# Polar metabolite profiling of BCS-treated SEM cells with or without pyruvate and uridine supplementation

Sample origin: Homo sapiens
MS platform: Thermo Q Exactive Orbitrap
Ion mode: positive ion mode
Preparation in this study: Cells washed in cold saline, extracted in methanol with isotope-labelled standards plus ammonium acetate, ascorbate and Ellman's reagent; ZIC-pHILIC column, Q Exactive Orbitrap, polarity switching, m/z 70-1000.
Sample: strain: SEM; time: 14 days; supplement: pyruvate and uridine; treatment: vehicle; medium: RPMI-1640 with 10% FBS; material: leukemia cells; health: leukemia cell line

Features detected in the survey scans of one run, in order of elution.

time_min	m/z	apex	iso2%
3.60	147.080	4.9e4	-
3.60	91.054	4.6e4	-
3.60	87.623	4.5e4	-
3.60	227.211	4.3e4	-
3.62	235.007	1.1e5	-
3.62	442.910	8.1e4	-
3.62	109.076	7.3e4	-
3.62	344.226	6.6e4	-
3.62	193.001	6.0e4	-
3.62	243.054	5.7e4	-
3.62	280.161	5.2e4	-
3.62	137.045	4.3e4	-
3.65	113.071	6.0e5	-
3.65	213.098	3.1e5	-
3.65	269.046	1.7e5	-
3.65	146.117	1.4e5	-
3.65	150.054	1.2e5	-
3.65	182.065	1.0e5	-
3.65	284.039	8.7e4	-
3.65	312.113	8.0e4	-
3.65	164.055	7.6e4	-
3.65	177.065	4.7e4	-
3.67	846.894	5.5e5	31
3.67	302.049	4.8e5	-
3.67	214.090	2.2e5	-
3.67	131.033	2.0e5	-
3.67	533.993	9.5e4	-
3.67	377.143	8.4e4	-
3.67	230.247	5.8e4	-
3.67	256.038	5.4e4	-
3.67	143.154	4.9e4	-
3.67	158.081	4.2e4	-
3.67	172.169	4.1e4	-
3.70	111.055	2.9e5	-
3.70	381.018	2.8e5	16
3.70	168.065	2.1e5	-
3.70	385.047	1.1e5	-
3.70	194.084	1.1e5	-
3.70	95.060	8.8e4	-
3.70	242.283	8.3e4	-
3.70	481.939	7.1e4	-
3.70	229.081	6.4e4	-
3.70	106.049	5.7e4	-
3.70	207.158	5.1e4	-
3.70	97.101	4.8e4	-
3.70	136.075	4.3e4	-
3.70	212.954	4.3e4	-
3.72	359.107	2.4e5	-
3.72	195.076	2.2e5	-
3.72	849.895	6.1e4	-
3.72	145.071	5.0e4	-
3.72	155.070	4.9e4	-
3.72	174.204	4.0e4	-
3.75	270.060	2.6e5	-
3.75	165.065	6.9e4	-
3.75	123.091	5.2e4	-
3.77	171.076	1.2e5	-
3.77	334.075	7.4e4	-
3.77	684.195	7.1e4	-
3.77	288.252	4.5e4	-
3.80	445.950	5.3e5	-
3.80	487.003	2.2e5	-
3.80	226.074	1.9e5	-
3.80	412.934	1.6e5	-
3.80	446.220	7.8e4	-
3.80	157.071	7.2e4	-
3.80	577.942	4.9e4	-
3.80	304.247	4.4e4	-
3.80	159.185	4.4e4	-
3.80	204.086	4.2e4	-
3.80	326.252	4.2e4	-
3.82	272.112	9.3e4	-
3.82	446.945	7.8e4	-
3.82	151.111	5.1e4	-
3.82	90.546	4.2e4	-
3.82	271.063	4.2e4	-
3.84	272.185	6.2e4	-
3.84	98.984	4.2e4	-
3.87	143.081	1.3e5	-
3.87	331.000	1.1e5	-
3.87	209.101	1.0e5	-
3.87	276.070	8.6e4	-
3.87	157.071	7.6e4	-
3.87	217.081	5.5e4	-
3.87	171.101	5.0e4	-
3.87	227.102	4.1e4	-
3.87	139.111	3.9e4	-
3.89	181.016	1.1e5	-
3.89	218.110	6.9e4	-
3.89	400.253	5.6e4	-
3.89	175.144	4.6e4	-
3.89	144.065	4.2e4	-
3.89	343.294	3.9e4	-
3.92	199.026	5.0e5	34
3.92	267.194	4.6e4	-
3.94	428.949	1.9e5	-
3.94	71.085	3.9e4	-
3.97	213.086	3.8e5	-
3.97	196.060	5.0e4	-
3.97	119.085	4.5e4	-
